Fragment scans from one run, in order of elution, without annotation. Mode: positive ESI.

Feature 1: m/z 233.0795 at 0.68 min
83.047: 10
84.957: 30
86.095: 10
88.949: 10
116.960: 15
129.059: 10
143.997: 17
144.957: 18
145.015: 10
149.066: 10
159.969: 14
161.072: 11
165.016: 10
179.023: 17
188.122: 11
190.970: 14
193.012: 17
205.016: 10
215.028: 10
216.991: 11
231.154: 13
233.080: 100

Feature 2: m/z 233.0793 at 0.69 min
84.959: 69
95.083: 10
105.035: 9
124.992: 9
127.956: 10
131.973: 16
140.100: 9
141.015: 11
143.996: 15
147.038: 10
162.979: 22
165.010: 15
173.016: 8
173.067: 8
186.116: 10
190.016: 8
190.961: 18
191.027: 12
193.008: 14
207.023: 9
207.054: 12
233.081: 100

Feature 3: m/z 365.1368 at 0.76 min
84.045: 6
86.094: 7
105.032: 7
105.044: 7
121.066: 23
150.095: 7
157.133: 8
158.996: 6
163.079: 6
183.070: 6
184.080: 6
201.135: 6
231.130: 6
233.075: 6
245.118: 6
266.069: 8
303.044: 7
304.007: 7
305.169: 6
329.175: 7
348.131: 6
365.135: 100

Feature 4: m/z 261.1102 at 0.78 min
81.034: 4
84.044: 5
86.098: 10
87.032: 22
95.056: 4
98.096: 9
99.046: 9
112.111: 4
126.057: 7
128.109: 9
131.057: 36
154.120: 4
156.108: 5
182.120: 12
190.075: 4
200.028: 4
200.129: 87
203.015: 5
218.140: 23
228.126: 39
246.135: 100
261.113: 12

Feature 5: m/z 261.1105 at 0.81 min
86.096: 10
87.033: 9
98.099: 7
99.046: 5
115.116: 5
122.097: 4
128.106: 6
131.058: 23
140.070: 5
142.089: 6
145.019: 5
155.001: 6
178.088: 4
182.119: 11
190.074: 8
200.130: 100
218.136: 13
228.124: 28
235.048: 5
244.131: 5
246.136: 68
261.111: 21

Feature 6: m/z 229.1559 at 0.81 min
81.032: 5
84.024: 5
84.084: 6
93.072: 9
98.101: 5
100.077: 5
105.033: 44
128.951: 6
136.952: 5
142.088: 14
149.061: 100
150.063: 12
154.052: 5
165.059: 5
166.085: 5
171.064: 5
182.140: 5
183.011: 5
184.119: 5
191.026: 7
211.101: 21
229.155: 40

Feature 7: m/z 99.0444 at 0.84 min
96.532: 17
99.045: 100

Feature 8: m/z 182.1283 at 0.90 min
84.960: 36
90.896: 9
95.047: 10
97.969: 43
98.969: 12
111.091: 14
111.965: 16
112.086: 16
113.960: 37
124.053: 10
129.979: 17
131.975: 22
140.000: 10
141.960: 57
148.039: 10
150.055: 15
152.999: 9
154.995: 9
155.056: 10
159.969: 100
164.118: 11
182.128: 38

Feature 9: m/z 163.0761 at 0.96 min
84.959: 100
100.971: 7
102.971: 11
105.033: 90
106.870: 4
109.034: 7
117.980: 10
118.982: 9
120.082: 33
122.003: 4
136.042: 8
139.005: 8
141.030: 9
143.999: 7
147.076: 8
150.941: 7
163.075: 46

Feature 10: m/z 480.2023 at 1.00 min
79.052: 3
105.048: 3
106.066: 3
107.006: 4
120.081: 100
121.088: 4
134.068: 4
150.066: 5
166.087: 94
167.089: 12
172.001: 3
210.896: 3
222.960: 4
246.141: 3
258.924: 3
276.935: 3
299.068: 3
316.710: 3
363.049: 4
390.990: 4
425.172: 3
442.054: 3

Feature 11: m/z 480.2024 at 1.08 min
119.077: 6
120.081: 100
121.085: 21
126.055: 5
131.056: 6
149.059: 6
150.063: 4
159.008: 4
163.055: 5
164.090: 4
166.088: 74
167.090: 12
186.967: 4
205.939: 4
216.022: 4
256.985: 5
303.188: 6
392.139: 4
407.063: 4
408.064: 5
408.494: 6
448.063: 4

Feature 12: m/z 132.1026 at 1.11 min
84.959: 62
86.096: 100
89.027: 22
91.052: 16
91.077: 16
97.025: 17
103.055: 66
103.133: 12
104.059: 14
105.058: 18
112.031: 17
132.105: 53

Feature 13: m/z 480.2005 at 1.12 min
91.057: 4
103.055: 5
120.081: 87
121.083: 11
130.085: 3
131.048: 3
137.049: 4
149.059: 11
166.036: 3
166.086: 100
167.053: 3
167.092: 9
185.072: 4
194.973: 3
217.040: 3
230.139: 4
282.072: 4
349.025: 5
379.085: 3
395.084: 4
407.023: 3
407.066: 4

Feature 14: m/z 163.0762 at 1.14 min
84.960: 100
95.048: 11
98.971: 5
100.939: 7
102.970: 7
105.032: 61
106.037: 19
117.057: 9
120.080: 71
120.981: 9
122.060: 19
123.945: 8
132.052: 7
134.956: 9
137.096: 7
143.000: 10
144.084: 11
146.095: 7
152.956: 7
163.076: 20

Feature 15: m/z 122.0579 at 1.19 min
79.054: 8
80.049: 4
80.992: 4
85.102: 5
104.054: 4
105.036: 4
105.936: 4
108.883: 3
109.104: 3
112.035: 4
116.023: 4
122.057: 100

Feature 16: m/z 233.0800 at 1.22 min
84.082: 17
84.959: 65
99.079: 22
100.073: 16
100.972: 19
101.064: 19
105.036: 17
131.974: 14
143.988: 24
144.965: 22
145.969: 20
150.087: 15
162.970: 26
165.010: 17
168.056: 16
174.994: 15
179.005: 14
190.011: 22
190.967: 19
192.949: 20
193.003: 26
233.080: 100

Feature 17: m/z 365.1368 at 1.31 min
84.044: 9
91.056: 8
100.989: 6
126.058: 13
126.895: 7
127.040: 10
131.002: 6
167.056: 9
189.011: 7
221.041: 9
234.941: 8
235.148: 7
245.939: 7
247.050: 6
266.149: 6
298.049: 7
305.974: 9
330.188: 8
332.105: 8
362.986: 10
363.245: 6
365.140: 100

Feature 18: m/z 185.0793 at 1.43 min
84.959: 100
85.066: 12
102.971: 18
108.962: 13
114.966: 12
125.986: 40
135.031: 15
140.025: 13
140.106: 12
142.979: 9
144.000: 21
145.963: 17
151.066: 13
154.067: 18
160.971: 12
161.014: 10
166.939: 10
168.063: 13
170.058: 12
176.983: 11
181.041: 31
185.080: 18

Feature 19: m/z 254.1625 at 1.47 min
105.034: 10
111.114: 10
117.887: 9
119.952: 10
122.060: 10
125.072: 48
126.131: 13
131.000: 11
151.113: 11
153.058: 9
160.963: 13
163.074: 43
167.120: 19
178.899: 9
194.130: 14
195.024: 11
195.115: 100
196.111: 11
210.983: 15
225.011: 11
247.012: 11
254.163: 83

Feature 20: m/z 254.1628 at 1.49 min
93.066: 9
95.078: 10
105.039: 12
122.089: 11
123.079: 14
125.036: 12
125.073: 19
126.072: 9
127.042: 11
130.004: 9
155.977: 10
163.078: 15
165.005: 14
170.981: 10
179.003: 10
194.135: 10
195.113: 95
196.113: 8
208.101: 10
238.137: 11
245.068: 11
254.164: 100

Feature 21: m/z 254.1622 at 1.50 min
88.954: 10
100.990: 7
109.065: 8
122.083: 11
123.009: 9
125.069: 27
128.986: 7
138.967: 9
153.016: 15
163.007: 9
167.118: 47
170.961: 11
195.113: 72
205.102: 15
210.014: 13
213.028: 8
215.040: 9
219.196: 11
219.214: 9
237.153: 8
238.109: 7
254.162: 100

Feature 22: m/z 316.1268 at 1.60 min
77.038: 5
105.034: 46
106.038: 4
149.061: 100
150.065: 14

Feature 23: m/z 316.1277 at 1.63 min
105.034: 31
149.060: 100
150.062: 11

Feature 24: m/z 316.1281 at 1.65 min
105.033: 33
149.060: 100
150.063: 20

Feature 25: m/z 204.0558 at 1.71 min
84.960: 100
85.963: 12
95.050: 12
97.063: 11
102.970: 11
110.031: 10
114.965: 9
116.111: 14
117.980: 11
134.044: 12
134.993: 12
135.028: 18
140.958: 9
143.005: 13
145.016: 11
162.055: 12
163.012: 11
181.039: 18
187.030: 10
187.095: 9
188.029: 16
197.010: 13

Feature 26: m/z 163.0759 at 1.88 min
77.038: 9
79.021: 8
84.960: 99
85.032: 6
85.064: 7
100.991: 8
102.035: 7
102.972: 8
105.034: 82
106.037: 7
115.966: 6
118.941: 7
119.035: 7
127.040: 8
127.073: 21
136.958: 7
145.015: 7
145.901: 9
146.061: 7
153.070: 9
161.019: 9
163.077: 100

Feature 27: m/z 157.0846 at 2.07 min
88.953: 10
116.075: 8
116.966: 11
125.986: 6
128.025: 9
132.980: 5
134.953: 8
138.054: 8
141.056: 5
154.033: 9
157.085: 100

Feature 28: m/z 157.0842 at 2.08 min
84.960: 11
107.050: 10
114.052: 8
116.974: 12
129.105: 7
139.008: 10
139.966: 7
157.086: 100

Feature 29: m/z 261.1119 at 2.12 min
85.085: 8
86.058: 9
99.100: 8
105.028: 9
115.009: 10
133.019: 10
135.080: 9
139.078: 12
141.961: 19
158.979: 8
159.039: 13
159.101: 8
174.986: 10
181.038: 8
188.991: 8
192.992: 8
203.057: 17
218.982: 8
237.039: 15
245.122: 10
248.043: 9
261.114: 100

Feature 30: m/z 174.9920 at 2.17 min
83.021: 13
84.961: 74
88.952: 36
91.057: 21
102.969: 16
104.985: 14
115.074: 14
126.100: 20
128.982: 15
140.000: 15
141.094: 15
145.994: 15
148.976: 26
149.020: 13
156.138: 43
156.962: 13
158.971: 31
159.109: 19
164.960: 16
165.010: 100
169.017: 15
174.994: 16

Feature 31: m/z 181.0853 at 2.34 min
84.962: 11
95.975: 17
97.076: 12
97.970: 100
100.076: 11
107.090: 11
112.053: 10
113.965: 46
122.058: 9
128.941: 10
131.974: 13
135.089: 12
137.098: 12
139.963: 10
141.959: 30
153.104: 10
155.001: 10
159.970: 59
160.008: 12
167.029: 11
168.117: 15
177.982: 14

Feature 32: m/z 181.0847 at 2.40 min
89.028: 18
96.032: 23
97.968: 38
99.002: 14
111.967: 24
112.027: 11
113.965: 73
123.042: 14
128.156: 18
131.977: 25
134.025: 20
134.095: 21
135.082: 17
139.038: 16
139.965: 16
141.961: 100
157.974: 14
158.975: 17
159.969: 59
162.065: 19
165.090: 16
181.086: 28

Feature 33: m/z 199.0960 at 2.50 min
81.068: 13
95.086: 11
111.048: 17
112.089: 17
119.036: 10
123.044: 12
123.073: 12
135.944: 11
138.025: 12
139.024: 11
139.056: 11
140.044: 10
150.974: 10
159.123: 12
163.075: 16
165.065: 11
174.115: 11
180.057: 19
180.140: 11
189.042: 14
197.056: 11
199.098: 100

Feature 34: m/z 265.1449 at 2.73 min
87.081: 43
105.069: 39
111.044: 48
116.069: 23
119.083: 26
120.081: 25
121.067: 43
121.102: 23
128.063: 28
130.068: 25
131.083: 27
139.054: 29
143.088: 23
159.080: 30
161.066: 42
163.074: 34
172.092: 26
175.077: 28
187.109: 27
193.088: 44
217.074: 25
265.147: 100

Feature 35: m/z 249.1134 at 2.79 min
83.086: 9
111.081: 9
115.054: 21
121.066: 6
128.063: 14
129.070: 13
131.048: 7
131.084: 9
141.071: 15
145.065: 8
157.086: 8
159.081: 20
171.080: 7
173.063: 8
175.097: 7
187.076: 12
189.094: 7
213.116: 14
230.176: 7
231.101: 9
231.119: 7
249.115: 100

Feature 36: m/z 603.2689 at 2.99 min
123.044: 4
153.024: 9
165.021: 5
171.032: 4
179.039: 4
181.050: 7
183.101: 5
191.040: 4
201.046: 4
209.050: 14
227.060: 24
245.071: 44
246.077: 4
263.083: 33
264.084: 7
267.162: 4
307.152: 8
321.129: 4
415.166: 100
416.166: 21
433.180: 5
601.333: 7

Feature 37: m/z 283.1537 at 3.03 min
81.070: 6
93.071: 7
95.050: 4
95.086: 4
99.045: 7
111.040: 4
121.067: 4
121.099: 4
123.084: 11
125.058: 8
127.112: 6
137.097: 5
147.118: 5
153.091: 4
155.107: 7
165.091: 8
190.128: 5
207.099: 6
212.129: 7
251.133: 7
265.179: 7
283.153: 100

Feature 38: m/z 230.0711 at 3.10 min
77.039: 6
95.049: 3
105.034: 100
106.037: 15
134.940: 2
135.118: 3
145.018: 9
149.061: 37
150.063: 37
160.992: 22
163.029: 9
164.037: 3
179.004: 25
180.006: 3
181.041: 6
197.013: 12
198.017: 3
207.055: 12
212.099: 3
215.024: 17
225.065: 8
230.070: 16

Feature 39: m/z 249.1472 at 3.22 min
91.054: 3
106.038: 4
115.078: 3
122.027: 3
132.969: 3
133.062: 5
133.099: 6
142.100: 3
147.114: 4
151.068: 3
151.115: 3
155.106: 3
157.026: 4
163.032: 3
173.103: 3
183.122: 4
205.157: 4
209.049: 3
218.125: 3
219.115: 3
230.104: 8
249.147: 100

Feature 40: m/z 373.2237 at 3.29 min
83.087: 53
93.072: 50
95.084: 27
107.087: 33
121.066: 36
121.102: 35
123.044: 39
145.069: 45
146.061: 28
149.060: 41
151.038: 31
169.102: 45
189.110: 63
221.116: 35
245.140: 42
335.240: 36
339.125: 27
339.226: 30
353.254: 34
354.250: 60
371.260: 32
373.219: 100

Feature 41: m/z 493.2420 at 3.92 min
81.069: 4
86.096: 3
125.097: 11
149.094: 3
151.105: 3
162.093: 3
163.111: 3
180.101: 3
183.103: 3
245.137: 3
249.113: 9
250.118: 3
261.108: 3
291.161: 4
305.137: 6
357.280: 7
448.249: 3
459.265: 3
490.333: 4
491.255: 5
491.300: 7
493.243: 100

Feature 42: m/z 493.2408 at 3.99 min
107.089: 5
119.086: 5
128.062: 4
133.104: 4
135.086: 5
137.130: 5
141.094: 5
163.115: 6
211.134: 7
227.133: 6
233.082: 6
261.110: 5
265.146: 4
291.168: 5
357.283: 6
399.330: 5
443.251: 5
455.264: 10
491.265: 12
491.288: 12
491.371: 6
493.242: 100

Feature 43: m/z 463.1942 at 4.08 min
95.048: 6
97.100: 11
99.044: 9
107.085: 6
119.087: 7
125.058: 8
125.094: 10
131.085: 8
145.099: 11
227.062: 7
245.142: 10
326.122: 7
332.247: 6
407.334: 6
424.309: 7
444.289: 7
460.267: 7
460.350: 7
461.257: 10
461.295: 11
461.349: 8
463.196: 100

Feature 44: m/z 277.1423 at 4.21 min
81.071: 3
93.070: 4
95.085: 5
107.052: 3
109.102: 2
111.118: 2
119.085: 3
123.119: 2
126.002: 2
127.004: 2
127.024: 2
147.118: 3
155.111: 2
175.117: 2
179.148: 2
211.210: 4
212.212: 4
219.174: 2
257.161: 2
261.198: 2
262.197: 2
277.143: 100

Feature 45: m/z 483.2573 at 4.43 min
79.052: 8
97.101: 15
105.072: 7
109.065: 10
123.043: 8
126.097: 9
137.099: 13
147.120: 17
183.146: 8
227.217: 8
239.129: 19
245.139: 9
259.161: 8
262.100: 8
279.005: 8
297.192: 8
327.125: 9
345.933: 8
357.208: 10
382.012: 8
433.301: 8
483.263: 100

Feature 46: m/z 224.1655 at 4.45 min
87.046: 17
93.070: 10
95.088: 12
96.088: 11
97.061: 15
105.031: 19
109.064: 13
121.103: 11
122.092: 10
136.077: 15
138.130: 19
150.026: 10
158.945: 10
163.028: 10
164.076: 10
165.151: 17
177.954: 10
195.153: 12
205.154: 11
206.151: 26
206.194: 12
224.163: 100

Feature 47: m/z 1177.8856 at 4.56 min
133.101: 2
147.117: 2
149.133: 3
161.133: 3
175.150: 3
189.165: 3
195.138: 3
201.165: 4
215.182: 5
247.170: 3
275.201: 3
339.270: 5
357.280: 100
358.283: 27
359.288: 4
375.292: 16
376.296: 4
393.300: 3
749.576: 3
785.591: 13
786.599: 6
787.598: 2

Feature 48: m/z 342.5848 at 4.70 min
77.039: 10
105.034: 100
106.037: 6
108.973: 2
132.974: 5
149.061: 63
150.064: 3
150.982: 5
153.992: 2
163.076: 6
195.015: 2
212.984: 4
220.993: 2
238.998: 3
265.012: 5
267.018: 4
281.033: 2
283.027: 29
284.032: 3
285.029: 4

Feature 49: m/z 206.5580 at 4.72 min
77.038: 16
83.047: 4
95.047: 5
105.034: 100
106.035: 13
110.953: 5
111.080: 4
116.999: 6
129.072: 5
150.131: 13
151.113: 4
160.123: 4
160.993: 19
165.992: 7
168.953: 5
176.786: 5
178.998: 8
186.048: 7
196.119: 5
197.010: 21
198.010: 5
200.987: 5

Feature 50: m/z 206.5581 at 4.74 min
79.053: 5
93.032: 3
95.048: 4
105.034: 100
108.078: 4
116.999: 2
117.071: 4
123.014: 3
128.059: 2
133.101: 4
141.089: 3
148.992: 3
149.090: 3
150.988: 3
160.991: 6
162.001: 4
162.998: 3
174.101: 3
179.004: 11
195.052: 7
197.014: 21

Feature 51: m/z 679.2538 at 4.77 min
105.035: 5
123.078: 4
137.132: 3
149.061: 5
160.991: 4
163.038: 4
197.011: 5
224.135: 4
337.105: 44
338.108: 9
365.137: 100
365.236: 4
366.143: 29
366.235: 4
367.212: 4
367.240: 5
411.236: 5
469.049: 4
619.223: 9
620.234: 5
675.436: 4
677.418: 4

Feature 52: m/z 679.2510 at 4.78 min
124.083: 7
163.057: 5
164.112: 5
169.102: 6
173.101: 5
195.120: 6
197.011: 6
227.058: 6
229.072: 5
243.103: 5
245.152: 6
267.117: 5
337.109: 80
338.108: 28
365.136: 100
366.149: 20
367.141: 6
389.097: 6
619.225: 8
661.377: 5
676.407: 5
677.378: 5

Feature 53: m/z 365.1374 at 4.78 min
86.061: 14
105.037: 20
111.040: 12
127.075: 11
131.084: 12
139.111: 12
149.059: 12
154.931: 29
157.127: 16
167.110: 14
180.141: 12
187.096: 12
209.015: 16
232.140: 15
242.151: 14
256.224: 12
262.098: 12
303.192: 12
333.179: 25
359.149: 16
363.250: 30
365.135: 100

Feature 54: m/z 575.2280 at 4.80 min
99.083: 7
107.085: 6
125.023: 8
133.100: 8
135.964: 5
137.102: 6
149.063: 13
153.091: 8
173.130: 6
193.131: 6
245.146: 7
261.110: 54
265.085: 6
285.173: 7
337.047: 6
337.107: 100
338.114: 28
339.113: 9
365.131: 9
555.373: 6
572.326: 7
573.316: 7

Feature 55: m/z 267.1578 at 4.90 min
83.048: 17
86.095: 5
95.087: 5
108.078: 5
133.032: 7
134.976: 6
137.014: 8
165.058: 6
167.105: 4
173.130: 5
179.001: 6
181.086: 7
191.142: 6
196.105: 7
209.080: 5
210.124: 5
215.020: 4
219.086: 4
229.039: 5
249.204: 5
261.068: 7
267.158: 100

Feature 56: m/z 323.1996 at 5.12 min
84.959: 2
98.984: 3
109.007: 12
109.102: 2
135.079: 2
137.000: 100
138.003: 3
151.075: 2
155.012: 14
193.064: 3
194.069: 3
211.075: 22
212.074: 4
251.128: 2
267.138: 6
321.202: 2

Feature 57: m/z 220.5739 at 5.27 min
77.038: 25
78.039: 11
81.017: 12
81.071: 16
91.053: 10
93.071: 18
98.954: 10
105.034: 100
119.048: 11
150.982: 24
151.113: 13
151.147: 16
153.002: 11
160.984: 16
164.996: 13
165.085: 11
165.992: 13
168.994: 9
196.088: 12
211.978: 15
215.025: 33
216.025: 19

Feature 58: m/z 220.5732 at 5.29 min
77.038: 11
82.958: 12
93.070: 15
105.034: 100
111.116: 10
117.010: 11
117.067: 12
117.955: 10
132.965: 10
148.988: 10
155.003: 10
179.002: 16
179.036: 15
182.107: 16
196.136: 12
197.018: 27
201.109: 12
209.125: 15
214.837: 14
215.023: 14
217.125: 11
218.077: 10

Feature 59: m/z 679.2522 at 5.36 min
89.063: 3
119.084: 2
133.086: 3
184.074: 3
319.199: 5
335.222: 4
337.107: 60
337.208: 8
338.111: 8
365.138: 100
366.139: 21
676.407: 6
676.906: 2

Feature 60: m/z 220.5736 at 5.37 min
77.038: 5
81.034: 5
95.049: 9
105.033: 100
123.082: 3
129.966: 3
135.094: 3
139.072: 3
147.984: 3
150.071: 3
160.992: 22
163.045: 3
175.147: 3
178.997: 13
182.967: 5
194.967: 3
196.821: 3
197.012: 8
211.002: 4
215.024: 10
216.028: 4
219.066: 4

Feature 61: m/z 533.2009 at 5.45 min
105.033: 48
106.037: 4
149.061: 4
160.992: 12
163.076: 30
164.079: 4
179.003: 12
197.013: 11
215.023: 7
301.111: 23
302.114: 3
362.129: 100
363.132: 10
381.102: 3
399.114: 6
503.140: 16
504.141: 4
521.148: 4

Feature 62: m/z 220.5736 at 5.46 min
77.037: 13
78.042: 3
81.035: 5
91.054: 3
95.048: 6
105.034: 100
106.048: 4
150.985: 4
160.989: 18
161.943: 2
162.124: 3
163.003: 3
163.075: 36
164.080: 3
165.083: 4
179.006: 4
179.027: 4
182.972: 3
197.009: 13
198.018: 4
200.989: 3
215.028: 8

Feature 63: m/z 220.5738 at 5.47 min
77.037: 10
81.035: 5
82.038: 4
95.050: 10
105.034: 100
106.039: 4
109.100: 3
116.007: 4
116.999: 3
126.989: 4
132.975: 4
135.115: 4
150.986: 6
160.989: 4
163.078: 25
165.987: 5
179.002: 18
191.018: 10
197.013: 7
201.130: 4
209.038: 3
215.024: 26

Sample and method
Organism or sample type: Homo sapiens
Acquired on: maXis
Preparation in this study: Stool extracted with ethanol/methanol, diluted 2x, injected in 50% MeOH. Bruker maXis Impact, C18 reversed-phase UHPLC, positive-mode LC-MS/MS.
Study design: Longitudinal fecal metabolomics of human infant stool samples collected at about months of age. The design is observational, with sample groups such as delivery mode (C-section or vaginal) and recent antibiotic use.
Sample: clinical group: vaginal birth; material: stool; treatment: antibiotic use within <1 week; extract: 90% EtOH
Study: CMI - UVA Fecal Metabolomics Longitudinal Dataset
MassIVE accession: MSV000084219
